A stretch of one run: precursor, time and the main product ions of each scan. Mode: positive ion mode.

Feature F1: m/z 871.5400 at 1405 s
520.061 4
533.168 38
534.239 4
592.150 17
593.128 100
594.198 12

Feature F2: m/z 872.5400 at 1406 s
533.190 30
534.155 14
592.103 10
593.175 100
594.186 47

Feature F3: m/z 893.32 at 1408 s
539.124 100
614.083 15
614.917 39

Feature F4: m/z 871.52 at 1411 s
520.046 3
533.190 35
534.202 5
548.039 4
591.209 3
592.153 24
593.167 100
594.210 11

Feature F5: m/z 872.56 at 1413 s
533.220 35
534.229 13
592.174 11
593.153 100
594.167 35

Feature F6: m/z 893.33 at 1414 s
539.191 100
613.958 16
614.930 54
616.277 4

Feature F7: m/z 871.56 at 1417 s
520.063 5
533.196 37
534.248 4
548.124 4
591.118 4
592.162 19
593.140 100
594.156 13

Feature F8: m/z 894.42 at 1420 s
539.158 86
540.210 28
582.087 5
614.073 12
614.933 100
615.881 23

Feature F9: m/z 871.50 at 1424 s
533.162 38
534.224 4
548.098 3
592.143 17
593.133 100
594.168 16

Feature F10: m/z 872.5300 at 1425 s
533.220 27
534.212 14
592.168 10
593.169 100
594.167 41

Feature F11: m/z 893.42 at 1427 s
539.157 100
540.148 6
570.096 4
613.990 24
614.945 63

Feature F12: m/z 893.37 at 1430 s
539.153 100
541.976 3
582.333 4
614.002 14
614.910 71

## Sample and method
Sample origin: Microcystis aeruginosa
Acquired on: LCQ Classic
Data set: Microcystis aeruginosa
Repository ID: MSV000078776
